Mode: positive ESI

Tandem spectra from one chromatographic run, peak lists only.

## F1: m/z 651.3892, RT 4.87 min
119.085; 44 | 133.089; 61 | 145.089; 47 | 171.107; 41 | 171.137; 58 | 191.107; 51 | 199.130; 121 | 215.127; 71 | 216.127; 41 | 231.139; 39 | 244.152; 39 | 366.201; 39 | 465.245; 45 | 493.263; 39 | 557.302; 39 | 615.322; 58 | 616.354; 52 | 619.352; 51 | 637.401; 52 | 642.362; 69 | 647.335; 50 | 647.828; 58 | 648.352; 211 | 648.462; 45 | 648.886; 104 | 649.359; 822 | 649.859; 405 | 651.388; 1000

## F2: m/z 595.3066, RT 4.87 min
125.098; 252 | 141.085; 223 | 171.138; 372 | 179.108; 314 | 199.134; 492 | 215.127; 669 | 263.101; 269 | 275.202; 240 | 303.191; 274 | 315.195; 331 | 323.256; 280 | 337.242; 314 | 343.228; 286 | 367.112; 286 | 389.722; 309 | 407.202; 366 | 408.191; 257 | 409.224; 234 | 483.256; 263 | 583.333; 252 | 591.398; 389 | 591.818; 234 | 591.862; 389 | 592.325; 600 | 592.352; 606 | 592.417; 943 | 592.827; 286 | 593.326; 1000

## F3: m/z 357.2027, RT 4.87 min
88.075; 77 | 123.079; 83 | 125.094; 100 | 137.098; 86 | 143.115; 83 | 161.091; 77 | 184.073; 83 | 191.097; 77 | 209.194; 97 | 213.158; 68 | 223.131; 74 | 238.969; 74 | 241.169; 80 | 243.113; 118 | 257.081; 80 | 259.097; 71 | 306.135; 91 | 326.171; 97 | 330.675; 68 | 335.207; 94 | 338.289; 77 | 339.231; 77 | 342.288; 83 | 352.195; 83 | 355.241; 109 | 355.297; 112 | 355.348; 103 | 357.205; 1000

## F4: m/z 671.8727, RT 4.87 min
89.058; 302 | 123.080; 313 | 125.098; 419 | 147.079; 274 | 153.092; 274 | 171.140; 682 | 189.101; 285 | 199.135; 442 | 215.127; 615 | 218.138; 263 | 227.109; 251 | 233.153; 330 | 251.114; 274 | 487.257; 279 | 503.294; 296 | 569.807; 257 | 633.313; 285 | 639.340; 514 | 654.380; 263 | 657.346; 458 | 659.898; 251 | 668.336; 559 | 668.396; 754 | 668.865; 335 | 669.344; 1000 | 669.429; 749 | 670.357; 872 | 671.872; 1000

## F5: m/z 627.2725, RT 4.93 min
123.084; 77 | 173.095; 94 | 187.113; 83 | 209.081; 74 | 209.131; 81 | 215.129; 263 | 227.059; 107 | 227.131; 145 | 245.072; 88 | 247.134; 90 | 375.205; 94 | 385.199; 75 | 435.185; 77 | 440.165; 101 | 453.182; 125 | 457.167; 123 | 467.202; 79 | 534.412; 96 | 621.844; 79 | 623.292; 180 | 623.970; 136 | 624.037; 333 | 624.309; 1000 | 624.835; 79 | 625.035; 130 | 625.310; 430 | 625.356; 478 | 627.270; 443

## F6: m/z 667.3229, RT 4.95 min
89.061; 271 | 93.074; 271 | 99.044; 253 | 121.082; 223 | 125.095; 349 | 169.087; 235 | 199.138; 536 | 215.126; 265 | 253.150; 362 | 257.096; 289 | 332.188; 247 | 337.162; 241 | 349.204; 259 | 349.251; 253 | 351.181; 229 | 385.197; 362 | 437.211; 289 | 479.232; 470 | 479.272; 235 | 613.391; 289 | 663.331; 241 | 663.871; 464 | 664.378; 717 | 664.460; 247 | 664.867; 416 | 665.311; 518 | 665.350; 464 | 665.386; 1000

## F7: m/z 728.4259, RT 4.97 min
89.060; 459 | 99.078; 394 | 133.089; 311 | 145.110; 344 | 189.044; 361 | 215.133; 623 | 239.162; 352 | 263.084; 369 | 274.194; 311 | 277.108; 328 | 321.238; 336 | 335.186; 394 | 349.210; 328 | 363.229; 475 | 368.217; 426 | 395.206; 311 | 539.273; 320 | 629.878; 557 | 707.395; 402 | 715.408; 328 | 719.396; 336 | 725.284; 336 | 725.407; 918 | 725.504; 369 | 725.916; 656 | 726.376; 410 | 726.460; 1000 | 726.890; 336

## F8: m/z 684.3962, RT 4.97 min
125.095; 204 | 133.104; 121 | 199.134; 123 | 215.124; 191 | 227.129; 166 | 257.121; 123 | 273.184; 114 | 283.085; 91 | 373.195; 102 | 397.225; 110 | 469.268; 91 | 493.236; 98 | 515.271; 83 | 574.640; 87 | 596.367; 83 | 602.318; 119 | 613.301; 85 | 623.340; 83 | 641.818; 85 | 663.362; 118 | 664.385; 98 | 669.346; 123 | 680.410; 121 | 681.349; 834 | 681.884; 158 | 682.350; 613 | 682.408; 237 | 684.397; 1000

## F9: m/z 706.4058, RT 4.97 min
161.136; 86 | 181.086; 107 | 184.073; 240 | 189.110; 81 | 199.137; 122 | 213.153; 86 | 215.130; 129 | 216.132; 86 | 239.167; 99 | 301.085; 96 | 310.144; 105 | 369.237; 129 | 393.234; 88 | 395.210; 111 | 465.297; 79 | 486.307; 79 | 533.342; 90 | 613.281; 83 | 618.868; 99 | 671.411; 86 | 685.414; 90 | 686.409; 137 | 703.295; 99 | 703.348; 131 | 703.414; 289 | 703.899; 154 | 704.401; 300 | 706.408; 1000

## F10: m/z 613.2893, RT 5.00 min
189.127; 95 | 199.141; 177 | 213.115; 138 | 215.125; 179 | 225.148; 107 | 227.130; 313 | 241.142; 103 | 245.072; 231 | 247.139; 98 | 257.186; 112 | 261.127; 93 | 263.091; 186 | 285.124; 107 | 301.096; 110 | 369.229; 98 | 373.226; 134 | 387.207; 95 | 418.187; 110 | 425.181; 317 | 426.188; 150 | 440.287; 110 | 539.348; 98 | 581.341; 160 | 610.353; 265 | 610.856; 100 | 610.902; 126 | 611.332; 995 | 613.293; 1000

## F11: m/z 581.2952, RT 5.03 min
95.084; 82 | 99.042; 89 | 107.086; 64 | 125.099; 70 | 153.091; 80 | 155.104; 100 | 199.135; 107 | 215.128; 89 | 229.143; 150 | 259.169; 66 | 281.137; 78 | 283.171; 64 | 363.216; 82 | 377.227; 130 | 385.692; 75 | 398.310; 87 | 407.242; 66 | 409.198; 71 | 510.689; 66 | 558.133; 73 | 560.329; 123 | 569.283; 78 | 578.313; 102 | 578.343; 132 | 578.995; 78 | 579.301; 440 | 579.341; 396 | 581.294; 1000

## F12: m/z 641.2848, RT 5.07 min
89.063; 58 | 189.110; 118 | 199.136; 74 | 213.113; 79 | 227.059; 151 | 227.126; 359 | 229.139; 58 | 245.071; 151 | 263.080; 195 | 277.081; 60 | 285.098; 64 | 293.215; 86 | 319.104; 83 | 416.192; 85 | 453.137; 59 | 453.182; 442 | 454.179; 89 | 456.226; 64 | 469.240; 76 | 471.192; 237 | 606.341; 63 | 638.359; 158 | 638.443; 78 | 638.842; 60 | 639.334; 224 | 639.388; 163 | 639.436; 59 | 641.288; 1000

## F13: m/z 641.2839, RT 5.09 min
121.099; 71 | 133.081; 79 | 134.087; 86 | 147.041; 94 | 173.117; 81 | 189.113; 84 | 201.119; 77 | 209.052; 89 | 227.059; 156 | 227.127; 558 | 228.132; 118 | 245.070; 480 | 263.080; 276 | 285.096; 150 | 301.099; 146 | 397.221; 86 | 415.153; 99 | 453.183; 293 | 454.186; 107 | 471.190; 173 | 625.332; 127 | 638.309; 118 | 638.351; 112 | 638.386; 166 | 638.855; 112 | 639.316; 350 | 639.365; 176 | 641.280; 1000

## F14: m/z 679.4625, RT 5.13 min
133.086; 44 | 147.114; 52 | 151.072; 39 | 184.075; 98 | 185.125; 63 | 199.136; 85 | 215.128; 82 | 227.129; 108 | 234.141; 45 | 253.144; 71 | 265.134; 40 | 289.120; 45 | 369.195; 45 | 369.354; 44 | 373.199; 39 | 379.210; 48 | 394.683; 40 | 397.224; 42 | 427.265; 41 | 437.208; 73 | 493.233; 82 | 676.373; 85 | 676.410; 91 | 676.893; 50 | 677.316; 141 | 677.390; 154 | 677.439; 155 | 679.461; 1000

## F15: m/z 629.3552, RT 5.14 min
109.105; 181 | 125.096; 146 | 133.088; 300 | 189.114; 367 | 199.132; 321 | 207.107; 213 | 215.127; 373 | 245.136; 370 | 293.218; 187 | 299.145; 187 | 359.178; 152 | 363.215; 146 | 369.229; 373 | 387.243; 286 | 441.240; 262 | 469.243; 642 | 470.247; 201 | 475.261; 152 | 509.275; 181 | 593.315; 143 | 609.368; 163 | 611.343; 849 | 612.342; 239 | 626.329; 1000 | 626.851; 187 | 627.328; 565 | 627.360; 793 | 627.831; 277

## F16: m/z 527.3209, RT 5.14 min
99.047; 170 | 99.087; 99 | 111.079; 102 | 119.085; 123 | 125.099; 126 | 133.093; 208 | 145.094; 99 | 189.110; 143 | 195.141; 167 | 201.133; 102 | 227.131; 181 | 244.973; 99 | 282.206; 105 | 312.130; 114 | 333.120; 117 | 339.214; 99 | 355.208; 105 | 371.176; 114 | 385.221; 304 | 399.239; 298 | 493.294; 108 | 507.340; 152 | 509.308; 132 | 524.304; 743 | 524.804; 158 | 525.308; 1000 | 525.818; 219 | 527.326; 825

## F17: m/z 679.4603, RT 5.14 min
125.096; 58 | 149.099; 56 | 184.075; 95 | 199.133; 82 | 207.102; 58 | 215.129; 81 | 237.977; 44 | 293.218; 47 | 302.182; 46 | 321.244; 68 | 337.239; 45 | 349.164; 46 | 351.215; 64 | 418.186; 46 | 421.200; 50 | 453.240; 50 | 493.242; 71 | 645.447; 46 | 663.390; 84 | 671.403; 51 | 675.879; 77 | 676.377; 163 | 676.875; 110 | 677.287; 66 | 677.387; 222 | 677.441; 242 | 677.864; 49 | 679.460; 1000

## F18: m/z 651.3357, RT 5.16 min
89.062; 197 | 93.068; 125 | 95.089; 156 | 147.114; 169 | 171.142; 110 | 177.111; 130 | 190.126; 138 | 199.089; 105 | 199.133; 212 | 210.118; 107 | 215.129; 100 | 242.144; 123 | 269.070; 97 | 335.202; 138 | 357.225; 105 | 409.201; 97 | 443.295; 102 | 512.763; 97 | 631.343; 110 | 631.396; 130 | 633.384; 105 | 636.393; 105 | 648.369; 317 | 649.311; 202 | 649.367; 478 | 649.414; 289 | 649.483; 130 | 651.340; 1000

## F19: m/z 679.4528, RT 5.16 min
99.083; 59 | 141.094; 56 | 147.119; 72 | 171.099; 77 | 184.075; 181 | 199.133; 62 | 207.056; 54 | 215.132; 97 | 245.140; 60 | 283.158; 60 | 309.195; 53 | 353.267; 70 | 367.147; 64 | 398.232; 61 | 437.209; 68 | 489.271; 84 | 493.240; 86 | 494.232; 56 | 659.379; 68 | 670.379; 55 | 676.365; 455 | 676.426; 56 | 676.865; 166 | 677.370; 248 | 677.430; 148 | 677.846; 54 | 677.885; 109 | 679.460; 1000

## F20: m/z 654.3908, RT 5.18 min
102.067; 86 | 151.110; 103 | 189.117; 146 | 196.113; 84 | 203.100; 120 | 213.144; 91 | 215.127; 439 | 215.171; 103 | 275.189; 86 | 287.121; 101 | 325.146; 84 | 329.208; 93 | 333.211; 80 | 337.230; 95 | 351.188; 101 | 409.224; 190 | 469.253; 80 | 474.737; 89 | 505.246; 152 | 634.347; 80 | 635.438; 80 | 638.370; 101 | 643.867; 86 | 648.100; 82 | 651.333; 1000 | 651.375; 346 | 652.362; 253 | 652.886; 105

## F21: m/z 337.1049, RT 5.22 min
85.100; 69 | 86.062; 151 | 93.069; 151 | 95.084; 89 | 105.072; 113 | 125.094; 100 | 131.086; 76 | 133.065; 89 | 136.991; 89 | 145.018; 76 | 159.119; 89 | 174.073; 79 | 204.146; 79 | 207.114; 82 | 218.078; 76 | 230.194; 76 | 238.172; 100 | 290.092; 72 | 293.093; 131 | 293.251; 72 | 295.155; 107 | 295.220; 103 | 317.215; 148 | 319.252; 117 | 324.792; 79 | 334.700; 82 | 335.222; 615 | 337.107; 1000

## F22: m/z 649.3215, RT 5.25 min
152.122; 55 | 177.127; 65 | 193.121; 62 | 197.121; 57 | 199.134; 103 | 215.127; 83 | 227.132; 69 | 251.187; 55 | 259.150; 60 | 295.230; 58 | 335.218; 69 | 337.197; 85 | 400.734; 54 | 417.218; 58 | 423.201; 122 | 459.260; 54 | 509.226; 68 | 531.317; 51 | 611.738; 62 | 631.355; 53 | 632.346; 60 | 645.413; 96 | 646.381; 199 | 646.417; 254 | 646.856; 61 | 647.370; 237 | 647.403; 242 | 649.320; 1000

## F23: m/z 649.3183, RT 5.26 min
86.106; 80 | 89.055; 87 | 161.096; 87 | 189.110; 107 | 199.130; 132 | 215.126; 153 | 227.056; 112 | 236.073; 103 | 249.112; 96 | 323.253; 185 | 325.167; 84 | 335.223; 119 | 453.203; 82 | 461.205; 94 | 489.245; 107 | 531.336; 91 | 548.622; 84 | 624.371; 112 | 645.422; 142 | 645.875; 84 | 646.370; 189 | 646.419; 215 | 646.818; 105 | 646.860; 144 | 647.300; 84 | 647.357; 486 | 647.408; 290 | 649.322; 1000

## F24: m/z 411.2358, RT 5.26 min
95.086; 73 | 99.088; 79 | 125.062; 70 | 128.059; 68 | 131.001; 76 | 145.102; 73 | 173.122; 79 | 184.076; 113 | 185.120; 101 | 211.094; 115 | 221.232; 85 | 231.178; 70 | 238.146; 82 | 241.157; 82 | 245.062; 73 | 251.204; 76 | 270.155; 107 | 293.222; 70 | 297.229; 85 | 329.190; 73 | 400.181; 146 | 401.148; 70 | 408.311; 96 | 409.209; 87 | 409.248; 141 | 409.304; 175 | 409.355; 152 | 411.236; 1000

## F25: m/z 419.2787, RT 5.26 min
83.023; 37 | 89.064; 47 | 123.114; 40 | 143.113; 43 | 160.107; 57 | 161.094; 38 | 161.128; 35 | 163.098; 50 | 202.104; 37 | 228.978; 44 | 246.184; 48 | 259.173; 47 | 269.209; 65 | 270.203; 35 | 273.188; 60 | 279.202; 48 | 288.019; 35 | 306.825; 41 | 314.664; 37 | 345.017; 38 | 347.116; 37 | 375.188; 35 | 385.177; 44 | 412.210; 41 | 416.299; 37 | 417.252; 170 | 417.318; 63 | 419.276; 1000

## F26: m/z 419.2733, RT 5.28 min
82.073; 44 | 139.111; 38 | 151.115; 47 | 165.126; 52 | 166.139; 42 | 182.044; 40 | 188.159; 56 | 190.048; 49 | 205.087; 44 | 253.159; 38 | 265.167; 51 | 286.164; 42 | 293.168; 61 | 308.137; 51 | 327.245; 59 | 337.238; 56 | 351.183; 40 | 357.132; 38 | 359.231; 38 | 365.272; 59 | 382.306; 42 | 383.286; 38 | 392.226; 38 | 401.265; 78 | 410.776; 52 | 413.228; 38 | 417.264; 226 | 419.278; 1000

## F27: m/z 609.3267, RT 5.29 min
119.084; 130 | 123.047; 121 | 154.090; 159 | 167.066; 104 | 170.063; 97 | 193.121; 121 | 195.101; 133 | 205.052; 97 | 209.079; 128 | 215.118; 111 | 269.145; 109 | 279.225; 100 | 291.160; 109 | 350.673; 97 | 419.201; 118 | 421.220; 213 | 426.316; 292 | 444.337; 152 | 451.778; 114 | 503.537; 97 | 555.293; 100 | 589.320; 135 | 594.387; 97 | 595.355; 97 | 606.388; 502 | 607.311; 855 | 607.392; 315 | 609.325; 1000

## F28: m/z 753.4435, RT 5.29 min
123.086; 160 | 131.075; 140 | 133.086; 212 | 153.095; 117 | 161.104; 120 | 166.095; 112 | 193.124; 160 | 215.140; 115 | 239.123; 166 | 259.153; 103 | 366.200; 106 | 367.181; 109 | 387.188; 112 | 404.182; 112 | 405.147; 123 | 409.296; 112 | 434.219; 103 | 560.354; 109 | 612.343; 126 | 733.450; 152 | 749.910; 226 | 750.412; 246 | 750.912; 106 | 751.074; 115 | 751.446; 481 | 751.491; 278 | 751.931; 135 | 753.433; 1000

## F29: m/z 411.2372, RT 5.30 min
79.056; 88 | 87.043; 67 | 99.081; 64 | 123.079; 100 | 134.111; 57 | 158.999; 86 | 159.046; 67 | 175.111; 69 | 187.145; 57 | 209.160; 88 | 213.119; 71 | 227.126; 64 | 247.117; 67 | 253.149; 67 | 271.235; 59 | 279.219; 78 | 281.136; 57 | 293.221; 93 | 299.147; 59 | 305.194; 97 | 323.096; 67 | 330.160; 76 | 353.270; 59 | 387.144; 100 | 390.221; 59 | 393.352; 192 | 405.162; 88 | 411.234; 1000

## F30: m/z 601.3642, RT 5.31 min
125.104; 41 | 133.092; 60 | 142.089; 61 | 149.099; 45 | 189.112; 54 | 227.125; 129 | 253.143; 81 | 317.212; 58 | 331.186; 63 | 387.251; 50 | 395.237; 106 | 409.221; 51 | 413.258; 62 | 423.323; 65 | 425.338; 78 | 426.313; 94 | 428.209; 61 | 441.266; 54 | 453.211; 52 | 565.340; 91 | 567.344; 42 | 568.333; 45 | 581.314; 50 | 583.341; 44 | 584.341; 44 | 598.369; 115 | 599.283; 70 | 599.375; 1000

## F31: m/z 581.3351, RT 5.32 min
85.060; 39 | 89.059; 92 | 123.117; 50 | 143.089; 56 | 158.077; 40 | 184.073; 48 | 195.098; 44 | 207.098; 48 | 227.122; 47 | 229.131; 59 | 249.184; 48 | 274.200; 50 | 319.224; 45 | 356.234; 59 | 381.220; 42 | 383.219; 57 | 397.218; 73 | 409.272; 41 | 423.283; 42 | 469.234; 44 | 487.258; 45 | 525.352; 64 | 543.370; 52 | 569.830; 40 | 578.325; 44 | 579.280; 73 | 579.348; 266 | 581.329; 1000

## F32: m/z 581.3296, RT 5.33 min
81.072; 49 | 83.088; 55 | 109.099; 66 | 119.085; 48 | 189.113; 84 | 201.111; 49 | 223.138; 46 | 227.134; 45 | 229.145; 51 | 267.163; 45 | 291.195; 43 | 323.110; 43 | 325.284; 45 | 337.226; 46 | 343.662; 47 | 358.692; 47 | 361.205; 47 | 393.222; 87 | 409.218; 58 | 421.219; 55 | 445.240; 55 | 561.374; 60 | 565.351; 70 | 578.335; 190 | 579.263; 53 | 579.345; 296 | 579.827; 55 | 581.333; 1000

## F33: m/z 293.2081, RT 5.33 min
81.073; 52 | 95.091; 101 | 97.101; 63 | 99.087; 68 | 100.960; 60 | 133.101; 66 | 137.097; 68 | 139.007; 87 | 142.081; 63 | 147.116; 60 | 148.108; 87 | 163.007; 66 | 164.122; 57 | 165.095; 96 | 165.124; 93 | 181.049; 74 | 193.167; 68 | 194.122; 46 | 229.202; 57 | 251.159; 63 | 255.013; 63 | 263.084; 68 | 270.160; 49 | 275.204; 55 | 288.081; 46 | 291.083; 49 | 291.190; 63 | 293.208; 1000

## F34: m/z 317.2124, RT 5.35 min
95.091; 52 | 97.067; 54 | 107.083; 136 | 109.100; 90 | 119.085; 57 | 127.077; 49 | 139.110; 84 | 145.062; 51 | 161.134; 105 | 164.111; 49 | 175.112; 59 | 175.149; 79 | 177.101; 51 | 187.156; 60 | 215.141; 63 | 216.125; 49 | 219.108; 51 | 226.041; 83 | 245.229; 90 | 253.192; 71 | 255.213; 73 | 269.174; 54 | 271.196; 84 | 281.241; 117 | 289.204; 68 | 299.208; 87 | 315.193; 65 | 317.209; 1000

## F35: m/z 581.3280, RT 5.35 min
83.048; 40 | 98.106; 36 | 125.094; 48 | 143.100; 37 | 160.118; 49 | 165.092; 56 | 177.115; 33 | 199.131; 43 | 213.107; 59 | 213.149; 44 | 227.125; 47 | 263.136; 31 | 393.217; 57 | 394.222; 33 | 397.225; 35 | 399.240; 43 | 409.214; 48 | 421.221; 93 | 436.712; 31 | 439.214; 42 | 559.306; 31 | 561.740; 42 | 563.858; 31 | 578.333; 173 | 578.835; 34 | 579.348; 265 | 579.418; 32 | 581.330; 1000

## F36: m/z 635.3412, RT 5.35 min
87.043; 54 | 133.072; 51 | 135.076; 51 | 149.135; 61 | 173.116; 46 | 177.123; 81 | 183.081; 41 | 193.110; 57 | 199.138; 55 | 223.139; 41 | 249.112; 150 | 277.090; 51 | 315.177; 42 | 319.224; 119 | 339.257; 70 | 407.076; 45 | 409.220; 57 | 411.233; 56 | 426.215; 41 | 447.248; 63 | 547.320; 77 | 631.405; 42 | 632.352; 104 | 632.882; 74 | 633.362; 333 | 633.407; 175 | 633.449; 100 | 635.340; 1000

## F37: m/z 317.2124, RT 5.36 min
88.077; 129 | 93.064; 62 | 102.055; 60 | 109.030; 62 | 113.061; 100 | 137.061; 76 | 149.101; 110 | 161.092; 67 | 181.126; 67 | 182.102; 81 | 189.129; 105 | 200.112; 74 | 204.051; 79 | 222.144; 67 | 231.144; 91 | 243.209; 103 | 245.122; 69 | 245.226; 81 | 253.198; 91 | 261.226; 76 | 264.247; 62 | 269.191; 95 | 284.165; 74 | 296.148; 67 | 299.257; 126 | 300.283; 134 | 306.682; 67 | 317.214; 1000

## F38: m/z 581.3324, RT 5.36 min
83.049; 40 | 151.148; 39 | 190.114; 40 | 199.108; 39 | 199.132; 48 | 199.172; 49 | 211.094; 66 | 227.128; 83 | 243.213; 48 | 257.080; 48 | 301.098; 47 | 305.251; 48 | 351.221; 40 | 353.226; 41 | 384.291; 46 | 388.240; 41 | 409.215; 50 | 415.212; 38 | 421.227; 117 | 439.273; 62 | 470.257; 47 | 489.331; 43 | 547.307; 38 | 578.285; 57 | 578.337; 144 | 578.984; 53 | 579.327; 216 | 581.327; 1000

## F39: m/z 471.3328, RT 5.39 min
137.134; 87 | 145.056; 117 | 147.120; 97 | 156.057; 102 | 201.146; 94 | 222.977; 130 | 229.167; 89 | 233.170; 112 | 233.196; 89 | 246.132; 87 | 283.191; 107 | 285.182; 179 | 318.658; 99 | 360.264; 94 | 374.171; 89 | 376.238; 105 | 387.153; 107 | 405.159; 273 | 406.172; 105 | 428.175; 128 | 433.313; 120 | 450.787; 89 | 453.350; 105 | 454.342; 92 | 468.238; 107 | 468.304; 133 | 469.318; 350 | 471.331; 1000

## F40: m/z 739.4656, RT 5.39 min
123.080; 63 | 184.073; 72 | 189.116; 83 | 199.134; 189 | 215.126; 113 | 227.123; 73 | 229.143; 67 | 301.095; 59 | 325.247; 56 | 389.714; 64 | 421.228; 85 | 423.192; 56 | 429.260; 76 | 483.368; 108 | 551.356; 111 | 579.349; 85 | 701.457; 59 | 704.414; 60 | 735.428; 126 | 735.483; 102 | 735.953; 64 | 736.367; 61 | 736.426; 67 | 736.481; 107 | 737.351; 91 | 737.420; 220 | 737.499; 1000 | 739.458; 764

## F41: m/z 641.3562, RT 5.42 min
79.054; 107 | 83.047; 119 | 125.097; 376 | 133.083; 95 | 139.078; 92 | 151.105; 127 | 163.115; 194 | 181.107; 139 | 185.125; 104 | 227.129; 1000 | 229.155; 109 | 233.073; 107 | 235.170; 127 | 242.143; 95 | 248.143; 97 | 253.134; 109 | 325.222; 90 | 397.232; 313 | 415.233; 465 | 416.235; 97 | 453.248; 488 | 467.275; 122 | 623.363; 328 | 624.350; 132 | 638.354; 182 | 638.857; 167 | 639.358; 709 | 639.412; 254

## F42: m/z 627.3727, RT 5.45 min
157.106; 119 | 189.111; 136 | 199.137; 133 | 227.127; 630 | 229.146; 122 | 321.244; 156 | 325.275; 211 | 397.221; 147 | 415.237; 483 | 416.238; 222 | 427.340; 131 | 436.231; 136 | 439.271; 200 | 440.272; 125 | 443.262; 164 | 581.365; 136 | 591.361; 147 | 592.343; 133 | 593.421; 144 | 609.355; 270 | 624.038; 383 | 624.339; 1000 | 624.416; 236 | 624.850; 267 | 625.286; 378 | 625.371; 395 | 625.855; 178 | 627.381; 297

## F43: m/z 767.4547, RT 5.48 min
111.043; 53 | 133.100; 40 | 175.154; 42 | 213.115; 49 | 215.131; 56 | 251.132; 41 | 291.155; 43 | 353.226; 47 | 386.266; 48 | 397.222; 59 | 414.710; 45 | 418.208; 40 | 440.218; 45 | 561.350; 55 | 575.317; 52 | 579.349; 58 | 582.631; 54 | 610.302; 50 | 650.335; 51 | 747.460; 51 | 758.389; 38 | 763.442; 101 | 763.969; 73 | 764.433; 162 | 765.424; 179 | 765.446; 201 | 765.498; 107 | 767.455; 1000

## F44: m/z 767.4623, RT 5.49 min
133.098; 50 | 167.141; 58 | 184.065; 51 | 213.111; 50 | 215.127; 119 | 227.127; 177 | 289.225; 45 | 301.148; 50 | 333.198; 51 | 351.179; 67 | 351.223; 58 | 383.177; 46 | 397.219; 47 | 473.736; 71 | 577.330; 46 | 579.355; 87 | 679.382; 62 | 711.443; 54 | 734.471; 46 | 763.461; 78 | 763.503; 46 | 763.948; 51 | 764.368; 67 | 764.416; 150 | 764.950; 71 | 765.404; 371 | 765.443; 312 | 767.455; 1000

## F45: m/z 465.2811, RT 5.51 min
119.041; 70 | 125.099; 66 | 149.131; 73 | 178.047; 68 | 186.032; 63 | 207.017; 63 | 215.127; 63 | 217.152; 66 | 219.052; 78 | 227.079; 63 | 228.080; 63 | 280.203; 63 | 284.148; 66 | 297.153; 66 | 304.134; 66 | 306.195; 66 | 310.225; 90 | 325.277; 165 | 339.249; 97 | 383.224; 99 | 403.263; 92 | 451.009; 66 | 458.195; 70 | 462.809; 87 | 463.261; 231 | 463.296; 175 | 463.345; 102 | 465.283; 1000

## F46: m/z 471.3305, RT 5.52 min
83.083; 49 | 143.110; 65 | 157.103; 49 | 159.081; 52 | 189.109; 58 | 205.167; 54 | 211.165; 55 | 213.163; 47 | 227.061; 50 | 227.129; 85 | 289.176; 57 | 295.230; 82 | 319.230; 96 | 327.179; 80 | 339.221; 50 | 352.239; 55 | 373.198; 49 | 399.191; 49 | 405.159; 50 | 417.227; 52 | 428.175; 50 | 430.184; 68 | 450.295; 61 | 453.332; 90 | 468.305; 66 | 469.248; 79 | 469.312; 187 | 471.333; 1000

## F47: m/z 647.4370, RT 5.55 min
125.096; 92 | 133.089; 106 | 199.140; 112 | 215.136; 80 | 233.118; 60 | 235.160; 58 | 245.145; 49 | 259.173; 85 | 325.178; 45 | 327.195; 45 | 331.184; 45 | 333.243; 47 | 337.238; 56 | 395.310; 47 | 406.166; 53 | 406.235; 55 | 529.309; 47 | 608.164; 60 | 613.307; 46 | 627.424; 49 | 629.291; 48 | 644.407; 83 | 645.302; 61 | 645.341; 52 | 645.416; 320 | 645.464; 71 | 645.889; 73 | 647.434; 1000

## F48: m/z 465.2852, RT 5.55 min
111.074; 68 | 157.083; 84 | 183.120; 73 | 195.140; 99 | 202.081; 70 | 219.138; 68 | 224.165; 115 | 232.125; 84 | 257.034; 70 | 263.153; 76 | 265.203; 86 | 268.147; 94 | 293.163; 78 | 293.197; 91 | 297.081; 70 | 305.207; 78 | 308.676; 99 | 309.250; 73 | 313.162; 84 | 373.197; 68 | 419.179; 167 | 427.355; 68 | 428.319; 104 | 440.167; 78 | 451.293; 73 | 457.222; 70 | 463.284; 217 | 465.280; 1000

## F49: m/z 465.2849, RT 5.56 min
81.072; 82 | 97.098; 74 | 111.098; 74 | 173.132; 79 | 181.104; 79 | 194.172; 87 | 201.047; 74 | 217.189; 74 | 224.179; 95 | 225.133; 129 | 240.188; 79 | 269.153; 97 | 280.168; 82 | 309.176; 82 | 323.256; 76 | 335.223; 74 | 344.265; 84 | 357.210; 111 | 367.016; 84 | 419.171; 89 | 443.785; 100 | 447.271; 84 | 447.764; 108 | 449.241; 103 | 463.182; 97 | 463.237; 195 | 463.320; 111 | 465.281; 1000

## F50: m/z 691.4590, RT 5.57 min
101.065; 90 | 135.077; 78 | 139.077; 145 | 157.122; 80 | 184.074; 355 | 205.115; 133 | 252.183; 84 | 275.170; 88 | 285.182; 98 | 303.198; 80 | 335.211; 80 | 380.246; 82 | 403.287; 86 | 421.248; 86 | 431.274; 74 | 526.320; 80 | 575.351; 92 | 673.427; 109 | 674.474; 80 | 676.429; 88 | 687.430; 150 | 688.389; 238 | 688.433; 203 | 688.881; 123 | 689.340; 92 | 689.391; 523 | 689.433; 447 | 691.460; 1000

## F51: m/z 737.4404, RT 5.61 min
89.060; 128 | 97.102; 152 | 133.085; 131 | 145.107; 185 | 177.091; 119 | 215.130; 146 | 227.132; 161 | 228.132; 137 | 267.150; 137 | 275.198; 232 | 307.250; 128 | 352.211; 152 | 439.265; 149 | 468.214; 173 | 491.317; 128 | 497.295; 185 | 547.342; 146 | 723.436; 167 | 733.376; 226 | 733.442; 244 | 733.900; 131 | 734.399; 274 | 734.447; 327 | 734.954; 125 | 735.428; 616 | 735.475; 1000 | 735.912; 253 | 737.439; 682
